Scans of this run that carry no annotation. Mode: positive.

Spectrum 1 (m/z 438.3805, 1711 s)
strong (>30%): 421.3523 436.3078
medium (5-30%): 324.0776 133.0858 239.1542 283.2061 399.1718 408.4149 273.2570 301.1471 89.0554 347.2998 273.0287 307.2063 422.3830 103.0673 409.1878 405.3133 263.1610 303.2225 397.2216 127.1412 409.4145 291.2228 317.9930 121.0231 211.2134 353.1278

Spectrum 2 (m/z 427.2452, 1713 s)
strong (>30%): 427.2448
medium (5-30%): 315.1182 425.2811 391.3517
weak (<5%): 301.1396 365.1924 317.1251 302.1462 121.0323 409.2680 373.3271 333.3063 149.0270 372.2647 291.2406 377.2305 327.1348 409.4061 292.2265 105.0650 95.0822 351.2504 393.3362 327.2535 288.2616 101.0578 277.2292 267.2020

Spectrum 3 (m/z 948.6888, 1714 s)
strong (>30%): 101.0530
medium (5-30%): 551.3858 102.0594 164.0890 278.1880 270.0268 333.2101 549.2162 435.3454 299.2481 814.5447 414.8762 429.2451 355.1659 414.2819 263.2418 547.3890 706.4418 369.2365 694.4304 596.3588 611.1761 415.1784 508.3615 759.7057 600.3559 665.3698 399.1587

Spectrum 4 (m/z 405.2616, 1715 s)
strong (>30%): 403.2580 367.2286 129.0690
medium (5-30%): 149.0158 270.0291 273.1285 298.1176 107.0925 270.1168 362.2135 150.1301 387.2938 290.1758 98.1046 276.0904 314.2585 109.0935 328.2838 351.1700 106.0778 129.1216 271.0314 389.2852 363.0620 105.0710 372.2426 329.1065 119.0788

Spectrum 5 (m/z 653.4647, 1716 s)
strong (>30%): 329.3014 117.0898 651.4447 309.1834 441.2598 397.2461 133.0798 265.1646 608.3604 637.5375
medium (5-30%): 283.2641 381.2196 353.2168 367.2401 349.7724 537.4808 546.8326 482.3741 529.3229 113.0571 421.2289 515.2966 591.3828 285.2719 547.3201 301.1378 523.4085 635.3563

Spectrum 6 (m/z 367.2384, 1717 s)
strong (>30%): 367.2401
weak (<5%): 116.0556 324.3143 365.1853 105.0737 107.0814 91.0518 315.2683 150.0921 331.2868 227.9493 106.0709 290.2446 349.1702 109.0941 250.8553 302.3019 130.0375 350.0964 280.0791 347.2816 48.0188 269.1927 196.2084 337.2125

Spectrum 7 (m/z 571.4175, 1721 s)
strong (>30%): 355.2140 291.2279 481.3566 557.4080 371.2274 335.2614
medium (5-30%): 117.0925 297.1751 107.0541 499.3703 568.6271 383.3071 337.1870 349.2634 273.2174 315.1792 407.3003 103.0589 553.4357 569.3019 135.0843 413.2471 311.1904 539.3774 121.0647 465.3496 569.4209 115.0715

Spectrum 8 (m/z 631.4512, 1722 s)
strong (>30%): 615.4496 413.3767 414.3862 481.3488 355.2117 539.3854
medium (5-30%): 291.2318 395.3708 329.3085 121.0701 482.3503 269.1707 616.4484 396.3683 335.2589 629.4641 499.3586 107.0832 353.2138 399.2387 331.2686 617.4393 285.2820 273.2218 305.2476 359.2158 540.4195 483.3638

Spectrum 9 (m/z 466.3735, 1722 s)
strong (>30%): 255.2295
medium (5-30%): 256.2345 415.3164 464.2773
weak (<5%): 305.2501 283.1689 449.3416 413.3338 450.3429 387.3073

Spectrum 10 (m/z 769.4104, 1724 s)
strong (>30%): 633.4340 634.4354
medium (5-30%): 767.5071 766.5509 635.4396 631.4139
weak (<5%): 382.2459 633.6362 579.5223 577.5303

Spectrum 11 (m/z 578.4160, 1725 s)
strong (>30%): 578.4115
weak (<5%): 101.0543 443.3091 356.2068 441.2757 355.2258 465.2822 444.2622 301.1468 357.2087 545.3882 321.3034 575.3340 576.3835 534.3776 540.3442 386.2032 393.2939 277.0396 342.2094 284.1631 111.0374 97.0522 560.3694 154.0869 359.1754 415.2611 482.3456

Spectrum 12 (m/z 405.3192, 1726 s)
strong (>30%): 403.2814
medium (5-30%): 345.0270 108.0904 127.1142 124.1108 384.2760 105.0865 121.0342 391.3242 110.0963 346.0964 377.3451 129.0112 255.2303 330.1171 295.2248 385.2701 387.2370 386.3213 147.1056 251.0506 384.1292 109.1055 260.1591 358.2663 266.1242 373.2911 323.2245

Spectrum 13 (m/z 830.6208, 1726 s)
strong (>30%): 830.6091
medium (5-30%): 814.5903 115.0712 449.3775 813.6252 374.2913 423.3366 430.8903 310.1545 117.0849 447.4409 621.4272 133.0828 349.2703 624.2023 366.2086 443.2374 463.9227 502.3063 828.0004 103.0713 121.0296 389.3003 433.2936 557.3225 706.4429 309.1837 345.2259

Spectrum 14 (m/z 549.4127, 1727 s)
strong (>30%): 117.0863 291.2169 407.2996 547.4403 349.2505 284.3474
medium (5-30%): 371.2573 380.2935 275.2631 488.3203 467.7711 409.1468 516.2877 116.9819 292.2296 379.1633 298.3648 389.2525 465.3784 337.2604 457.9415 411.3590 106.9983 259.1670 271.0321 512.3562 428.2757 111.0440

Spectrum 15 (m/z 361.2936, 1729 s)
strong (>30%): 255.2358 112.0784
medium (5-30%): 105.0671 359.1584 256.2345 257.2609 130.1585 325.1673 262.0922 109.1057 318.2449 96.9562 98.9752 121.1184 341.2809 271.1761 321.2281 103.0475 313.2484 300.1476 301.1380 316.2485 267.8005 96.0490 284.2993 295.9245

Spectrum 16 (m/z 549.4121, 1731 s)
strong (>30%): 117.0900 407.2928 291.2157
medium (5-30%): 408.3054 465.3504 547.3701 367.2706 413.2768 415.2693 505.3359 483.3459 349.2570 350.2520 513.3300 441.2688 426.3057 482.3758 118.0969 405.2782 533.4277 334.1048 322.2479 429.2848 106.0687 115.0608 157.1268 331.2613 523.3911

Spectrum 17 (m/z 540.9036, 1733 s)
strong (>30%): 538.5887
medium (5-30%): 292.0562 539.3452 305.2500 426.1155 270.3148 117.0854 311.1839 539.2226 538.3683 310.0724 112.0824 133.0897 345.2703 298.3452
weak (<5%): 359.2056 109.1106 331.2925 323.1133 537.5731 523.4237 274.3082 379.2299 504.3300 121.0849 503.3362 330.1311 426.2634

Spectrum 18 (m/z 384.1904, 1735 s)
strong (>30%): 365.3267 272.0708 277.2104 382.3835 301.2589 295.2339 265.1526 351.2997 367.3334 382.2597 338.0530
medium (5-30%): 278.2006 92.0526 350.3102 371.2215 348.2950 122.1030 336.0928 100.0692 125.1185 279.2184 296.2681 349.3077 261.2568 274.0628 117.0660 303.2884 299.2632

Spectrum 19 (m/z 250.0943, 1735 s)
strong (>30%): 130.0411
medium (5-30%): 113.0128 115.0544 155.1695 154.0395
weak (<5%): 105.0799

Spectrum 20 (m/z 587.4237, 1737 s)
strong (>30%): 311.1843 291.2324 571.4205 355.2093 331.2604 305.2524 437.3247 133.0808 293.1743
medium (5-30%): 285.2775 349.2727 397.2470 312.1854 329.3087 91.0519 495.3811 455.3343 329.1943 427.2958 353.2014 265.1648 105.0688 107.0900 337.1959 119.0475 572.4321 496.3708 327.1993

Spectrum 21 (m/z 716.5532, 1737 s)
strong (>30%): 716.5499 517.3072 569.4032
medium (5-30%): 703.4979 283.2540 499.3067 699.5313 627.4344 443.2848 101.0557 518.3192 309.1877 697.5089 399.2482 109.1012 579.5315 511.3632 335.2510 437.3091 291.2235
weak (<5%): 621.4247 358.2332 714.5786 700.4160 261.2167 529.3536 314.2747 683.4724

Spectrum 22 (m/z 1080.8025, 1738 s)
strong (>30%): 1080.7908
medium (5-30%): 943.6345 944.6392 117.0905
weak (<5%): 945.6142 439.2431 349.2724 99.0765 533.3198 1064.7720 1078.6547 356.2930 502.2888 101.0592 946.6153 1063.7792 423.3140 542.3562 506.3990 355.3309 572.1456 933.5579 277.2810 484.8277 968.3039 115.0660 359.2191 591.4402

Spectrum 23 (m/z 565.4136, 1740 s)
strong (>30%): 562.5741 563.5550 298.3497 299.3486
medium (5-30%): 296.3309 312.3317 563.4153 327.2086 309.1844 313.3257 281.2912 282.2851 355.2136 133.0794 370.2331 357.1430 310.3129 353.2211 458.7731 563.3013 270.3084 117.1033 408.3239 95.0776 97.0953 431.2739 457.4232 267.2610

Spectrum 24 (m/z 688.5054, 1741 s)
strong (>30%): 688.5049 686.5337 117.0849 291.2142 669.5021 372.2533 105.0670 443.2987
medium (5-30%): 349.2580 326.2446 523.3651 453.3025 551.3903 445.2694 437.3407 555.5141 115.0879 270.0371 479.3732 686.2556 265.2938 271.7197 297.1860 433.7660 413.3439 438.3104 465.3489 629.4375

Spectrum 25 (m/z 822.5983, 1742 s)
strong (>30%): 423.2991 614.4244 133.0924 795.6475 261.2202
medium (5-30%): 449.3696 291.2238 424.3087 460.3036 102.0518 720.6767 425.3249 679.4700 646.4724 147.1146 313.1495 329.9688 544.0994 807.5560 303.9206 450.2956 334.1945 99.0400 306.7294 389.1599 580.2706 337.9575 348.1946

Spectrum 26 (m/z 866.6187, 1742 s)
strong (>30%): 733.4277 850.5901 135.1124 464.3051 592.3410 437.3146 522.3205 490.2956 127.1071 754.3774 289.0538 545.1876 469.3608 473.3593 601.3851 780.5395 325.2743 479.1561 659.4665 413.2289 572.5891 583.3042 106.9972 146.0869 499.5300 516.2092 524.2910 721.3210

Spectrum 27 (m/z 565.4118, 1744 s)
strong (>30%): 285.2818 281.2901 298.3410 563.5740 329.3033 562.5740 282.2724 563.3773 353.2187 441.2655 133.0847 397.2400 265.1703 430.2503 372.2632 309.1822 312.3227 548.3250
medium (5-30%): 117.0877 267.1706 310.3035 275.2205 357.1429 547.3312 435.3630 273.7045 310.1898 327.1960

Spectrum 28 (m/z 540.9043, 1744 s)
strong (>30%): 538.5867
medium (5-30%): 292.0610 273.2390 539.3798 331.2737 305.2498 527.3969 311.1886 335.2529 426.1129 298.3514 291.2337 352.1202 523.3891 269.1852 105.0662 390.2935
weak (<5%): 310.0714 389.3475 327.1890 349.2791 270.0419 425.3318 483.3039 429.2672 312.2119 91.0555 117.1038

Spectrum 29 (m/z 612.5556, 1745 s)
strong (>30%): 612.5522 283.2623
medium (5-30%): 255.2348 284.2571 415.2520 610.3809
weak (<5%): 597.4363 355.0670 95.0798 610.6303 337.2048 311.2890 327.1911 475.2473 497.2378 533.3595 475.3459 103.0708 300.2219 384.2923 434.3542 609.5563 359.2001 124.0680 412.3405 449.3107 267.1506 335.2459

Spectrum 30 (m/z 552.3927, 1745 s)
strong (>30%): 117.0874 550.3717 550.6163 291.2169 349.2599 549.3673 408.3035
medium (5-30%): 118.0902 407.2955 298.3470 429.2730 447.3092 389.2383 517.3830 371.2596 292.2207 535.4721 95.0468 466.3331 503.3347 524.3700 350.2716 483.3588 506.3296 425.3106 505.3300 545.3505 430.2727

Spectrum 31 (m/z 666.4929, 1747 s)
strong (>30%): 664.4315 291.2164 407.2849 664.5490 465.3298 117.0924 349.2475 440.1886 555.3431 369.3679 367.2590 560.3917 325.1503 353.2213 663.5274 467.3358 551.4944 265.1733 468.3420 264.2110 302.1405 664.9468 416.2918 131.0874 292.2144 315.1716 574.3699 113.0581

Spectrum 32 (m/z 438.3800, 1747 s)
strong (>30%): 421.3463
medium (5-30%): 133.0868 399.1700 324.0745 291.2348 315.2868 422.3357 271.2673 297.2184 273.0252 105.0742 316.2874 270.2088 357.1390 419.3229 378.3285 272.2021 239.1880 377.3020 401.3171 423.3535 145.1111 402.2231 108.0724 335.1736 401.1678 316.0766 394.2065

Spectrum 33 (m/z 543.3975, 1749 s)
strong (>30%): 305.2467 311.1842 527.3925 133.0853 105.0676 329.3024 291.2295 335.2510
medium (5-30%): 292.0520 285.1684 345.2720 426.1107 309.1883 285.2809 411.3087 397.2386 359.2059 528.3890 451.3468 298.3432 540.4244 119.0840 283.2653 387.2525 306.2629 353.2154 117.0771 346.2717

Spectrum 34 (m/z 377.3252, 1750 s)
strong (>30%): 299.2300 375.2906
medium (5-30%): 251.0562 282.2882 322.8123 97.0992 109.0963 96.0874 252.0568 293.1948 146.0610 105.0409 281.2386 283.2823 350.2981 364.3008 319.1717 133.0794 250.0930 359.3008 271.2746 292.0638 337.2447 95.0799 107.9622 331.1961 108.0722 270.1570

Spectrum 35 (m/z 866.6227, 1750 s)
strong (>30%): 423.3020 851.6173 309.3264 366.7682 293.2301 438.1874 531.3018 397.3412 805.4893 434.3255 466.3289 467.3445 722.4077 344.1765 425.3159 305.2426 307.2755 383.3204 494.2973 549.6228 358.1869 121.0514 285.2605 292.2402 507.1127 95.0805 850.5987 508.3783

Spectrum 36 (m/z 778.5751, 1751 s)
strong (>30%): 627.4622 761.5282 592.5564 591.5368 628.4440 569.4036 133.0830 762.5475 606.5474 335.2484 105.0760 349.2629 437.2314 444.2711 269.7172 310.2716 119.0463 317.2350 670.4469 762.6755 91.0479 109.1119 111.0382 458.4220 605.5238 339.2445 385.1201 271.0393

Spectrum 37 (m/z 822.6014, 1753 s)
strong (>30%): 423.3096 613.4365
medium (5-30%): 121.0555 614.4137 379.2884 487.3026 424.3204 599.3965 343.2110 273.1441 316.1786 353.2819 631.4232 131.1577 286.7063 291.2528 370.1299 790.4753 307.2935 444.3391 789.5328 283.1788 412.1520 495.3065 421.2914 569.2838 134.0955 409.6750

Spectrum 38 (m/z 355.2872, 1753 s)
strong (>30%): 355.2824
medium (5-30%): 319.2938 309.3058 99.0848
weak (<5%): 337.2970 301.2822 338.3276 295.2458 339.3575 97.0944 296.2976 307.2946 339.2278 321.2701 291.2923 297.2826 315.1564 352.0681 109.0934 91.0462 95.0812 152.0147 111.1113 336.1288 195.1720 316.1707 294.2899 312.2187

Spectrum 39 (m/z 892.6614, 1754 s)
strong (>30%): 387.2762
medium (5-30%): 109.0293 333.2810 344.2343 361.2135 302.1292 585.1056 407.3226 331.2721 482.2871 638.2303 109.1117 358.1485 401.2861 421.2753 518.3645 432.9942 653.3415 700.5097 95.0824 549.2512 569.4085 681.5715 385.2547 831.4114 397.3176 543.6547 683.9142

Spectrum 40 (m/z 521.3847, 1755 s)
strong (>30%): 288.0813 519.3223
medium (5-30%): 329.2954 285.2824 270.0697 309.1835 133.0855 330.1329 91.0542 327.2060 505.3362 117.0933 289.0976 485.3214 270.3046 503.3099 481.3573 357.1606 503.4675 135.1052 283.1829 446.1690 385.1567 109.0843 176.0976 384.2264 459.2710 487.2986

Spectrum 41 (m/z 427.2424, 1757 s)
strong (>30%): 427.2430 301.1398
medium (5-30%): 302.1479 425.2175 315.1174
weak (<5%): 324.3197 109.0945 316.1330 408.3374 304.2379 396.3781 307.2383 317.1484 382.3227 371.3545 119.0815 383.3766 286.1674 355.2493 391.3583 409.9699 127.1022 342.1629 415.0877 110.1041 367.2035 386.1621 99.0149

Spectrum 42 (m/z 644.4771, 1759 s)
strong (>30%): 117.0884 642.4665
medium (5-30%): 627.4661 429.2865 523.4017 349.2568 97.0598 335.1548 407.2901 408.3042 101.0668 641.4929 291.2151 509.2931 115.1126 412.3271 465.3193 524.3864 423.3155 425.3056 315.1685 105.0731 403.2513 445.2528 502.3116 383.2638 312.2628 371.2660

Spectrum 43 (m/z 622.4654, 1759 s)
strong (>30%): 117.0860 353.2565 620.3922 349.2587 105.0633 291.2211 407.3021 486.2973
medium (5-30%): 457.2652 332.2359 463.3576 445.3590 465.3298 421.3058 487.3249 397.2618 115.0745 607.4449 291.1185 292.7147 309.2022 290.2076 377.3030 351.0387 603.4789 605.4331 205.0851 305.2144

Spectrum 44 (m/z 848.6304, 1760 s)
strong (>30%): 848.6352 423.2867 636.3948 832.5615 831.5790 465.3422 130.0339 299.2530 369.7195
medium (5-30%): 297.2706 715.4447 359.2491 470.4426 578.5092 373.0689 134.0794 287.9914 293.1335 328.7399 343.1989 487.3852 735.3085 424.3337 357.1342 381.2476 449.3401 521.3157 375.2115

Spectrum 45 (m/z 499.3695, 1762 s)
strong (>30%): 291.2314 305.2412 261.2148 497.3354 349.2755
medium (5-30%): 105.0648 117.0909 133.0835 496.3580 465.3643 107.0559 357.1451 292.2340 329.2959 466.3374 119.0874 130.0513 480.3455 439.2749 483.3994 327.2949 441.3040 301.2710 306.2479 359.1891 91.0542 388.3136 285.1572

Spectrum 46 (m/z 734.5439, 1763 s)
strong (>30%): 734.5338
medium (5-30%): 525.3804 732.5421 732.8302 583.4161 717.5212 731.5089 291.2289 573.3685 399.2341 526.3796 261.2293
weak (<5%): 339.2466 350.2644 718.5399 357.2397 574.3690 537.4964 292.2294 353.2594 284.6984 617.4360 501.3707 584.4339 293.1742 375.1501 425.2523 481.3428

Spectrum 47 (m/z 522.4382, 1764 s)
strong (>30%): 288.0872 520.1785 270.0743
medium (5-30%): 145.1199 130.1568 330.1319 520.3483 271.0826 482.3613 481.3434 404.1415 300.0891 503.4471 312.1241 506.3093 374.1339 289.0763 483.3565 503.3156 479.3389 109.1150 328.2958 331.1490 344.0969 416.1275 485.3636 123.0833 369.3853

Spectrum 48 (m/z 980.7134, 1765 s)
strong (>30%): 980.7036
medium (5-30%): 480.5148 357.1242 296.1206 542.1665 405.1796 265.1431 523.1561 907.9457 329.1487 358.1323 313.9673 313.1862 407.2134 538.3983 579.6944 800.8336 401.2779 285.3034 965.6454 457.2208 489.3615 548.3159 751.4970 388.2733 540.5189 611.4274 621.2202

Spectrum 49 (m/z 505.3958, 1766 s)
strong (>30%): 503.3082 465.3218
medium (5-30%): 469.3435 301.1609 109.0997 473.2843 486.3494 466.3316 420.3362 278.1219 439.3106 105.0291 302.1764 399.2743 93.0597 99.0391 299.1101 490.1827 452.3521 441.3499 116.0820 126.0999 307.2296 98.9916 104.1017 463.0355 470.3613 111.1167

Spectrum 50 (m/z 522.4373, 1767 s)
strong (>30%): 145.1224 288.0835 130.1583
medium (5-30%): 520.1823 270.0773 481.3579 479.3098 483.3371 344.0766 520.3241 146.1256 374.1196 289.2300
weak (<5%): 505.3927 300.0760 405.1211 289.0870 485.3125 506.4114 311.2796 267.1584 519.3816 503.4556

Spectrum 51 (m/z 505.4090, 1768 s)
strong (>30%): 503.3372 465.3340 117.0993 105.0679 287.1582 437.2846 101.0516 107.0858 100.0735 466.3270
medium (5-30%): 301.2471 369.1371 485.3361 291.1543 100.1242 122.0848 326.1980 365.1906 347.1187 395.3145 378.1790 357.1997 423.3049 462.3420 333.2695 447.2421 487.3369 257.0364

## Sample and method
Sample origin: Bacteria (unidentified marine isolate)
Instrument: micrOTOF-Q II
Method: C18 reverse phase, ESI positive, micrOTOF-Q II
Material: bacterial culture extract
Insecticidal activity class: C
Medium: A1 liquid medium
Extract: ethyl acetate
Project: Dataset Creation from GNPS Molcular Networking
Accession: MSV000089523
